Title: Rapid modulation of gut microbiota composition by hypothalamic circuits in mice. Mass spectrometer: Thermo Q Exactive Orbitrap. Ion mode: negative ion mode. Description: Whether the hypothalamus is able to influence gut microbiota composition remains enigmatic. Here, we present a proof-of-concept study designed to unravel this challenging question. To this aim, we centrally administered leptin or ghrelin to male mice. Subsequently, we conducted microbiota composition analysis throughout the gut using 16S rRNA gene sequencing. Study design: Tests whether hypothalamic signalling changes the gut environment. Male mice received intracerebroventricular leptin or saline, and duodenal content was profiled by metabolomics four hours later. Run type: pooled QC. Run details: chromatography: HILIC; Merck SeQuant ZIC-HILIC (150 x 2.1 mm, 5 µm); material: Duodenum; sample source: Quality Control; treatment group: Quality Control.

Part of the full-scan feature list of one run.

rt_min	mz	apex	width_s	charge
19.72	192.034	6.2e4	126	-
19.72	104.955	5.9e4	187	-
19.72	245.895	5.5e4	77	-
19.72	423.275	4.3e4	45	-
19.72	159.966	4.3e4	145	-
19.72	125.037	3.5e4	29	-
19.72	180.067	3.5e4	29	-
19.72	143.036	2.9e4	39	-
19.72	213.917	2.7e4	16	-
19.78	226.909	4.6e4	68	-
19.78	159.067	4.0e4	58	-
19.83	257.819	5.1e4	48	-
19.83	90.911	4.3e4	35	-
19.89	68.996	3.5e5	19	-
19.89	161.877	2.4e5	96	-
19.89	243.899	1.6e5	61	-
19.89	168.888	8.2e4	42	-
19.89	265.877	4.2e4	48	-
19.89	316.948	3.7e4	29	-
19.94	188.862	1.4e5	71	-
19.94	124.985	8.0e4	84	-
19.94	170.945	5.6e4	119	-
19.94	127.941	4.9e4	20	-
19.94	188.896	4.4e4	77	-
19.94	194.989	4.2e4	26	-
19.94	162.895	4.2e4	23	-
20.00	90.981	4.4e5	39	-
20.00	68.995	3.3e5	16	-
20.00	212.885	1.5e5	80	-
20.00	88.989	5.7e4	235	-
20.00	225.000	4.9e4	106	-
20.05	312.095	1.8e5	522	-
20.05	94.973	1.3e5	518	-
20.05	204.925	6.1e4	29	-
20.05	146.984	5.7e4	74	-
20.11	172.942	4.1e4	71	-
20.11	197.068	3.5e4	36	-
20.11	244.985	2.7e4	23	-
20.16	91.029	3.2e5	16	-
20.16	186.898	1.2e5	80	-
20.16	161.844	8.2e4	39	-
20.16	229.006	6.7e4	16	-
20.16	96.010	6.0e4	116	-
20.16	158.083	4.6e4	203	-
20.16	240.902	4.0e4	71	-
20.21	82.947	6.6e4	193	-
20.21	295.228	3.4e4	23	-
20.27	68.996	4.0e5	19	-
20.27	213.884	6.0e4	32	-
20.27	186.865	3.1e4	48	-
20.32	286.951	4.5e4	113	-
20.32	142.976	3.8e4	26	-
20.37	189.932	1.2e5	39	-
20.43	187.098	5.5e4	45	-
20.43	453.285	3.8e4	77	-
20.43	144.047	3.5e4	45	-
20.43	158.992	2.9e4	32	-
20.48	191.947	4.0e5	52	-
20.48	225.927	1.3e5	64	-
20.48	327.921	5.4e4	61	-
20.48	313.931	4.8e4	81	-
20.53	146.962	1.3e5	23	-
20.53	286.970	6.3e4	55	-
20.53	232.915	6.2e4	39	-
20.53	188.973	5.1e4	42	-
20.53	126.906	4.3e4	174	-
20.53	153.901	2.7e4	26	-
20.59	242.944	3.4e5	48	-
20.59	164.928	1.6e5	55	-
20.59	218.983	1.1e5	45	-
20.59	115.016	6.3e4	184	-
20.59	321.904	6.2e4	26	-
20.59	337.877	3.5e4	29	-
20.59	198.908	3.1e4	39	-
20.64	90.981	4.3e5	16	-
20.64	304.914	1.7e5	32	-
20.64	259.933	1.4e5	58	-
20.64	91.017	8.7e4	71	-
20.64	372.902	8.1e4	26	-
20.64	166.925	6.0e4	61	-
20.64	403.307	4.5e4	68	-
20.69	236.954	6.6e4	151	-
20.69	178.950	5.0e4	48	-
20.69	249.905	3.5e4	55	-
20.75	181.918	7.5e4	52	-
20.75	235.973	3.4e4	52	-
20.80	208.936	1.8e5	84	-
20.80	310.931	1.5e5	52	-
20.80	320.886	9.2e4	58	-
20.80	172.831	6.7e4	32	-
20.80	197.853	5.2e4	39	-
20.80	137.037	4.9e4	132	-
20.80	195.856	4.7e4	32	-
20.80	276.924	4.7e4	93	-
20.80	126.021	4.4e4	48	-
20.80	155.875	3.3e4	32	-
20.80	142.997	2.6e4	23	-
20.86	170.834	1.6e5	45	-
20.86	168.837	8.4e4	48	-
20.86	201.125	5.3e4	71	-
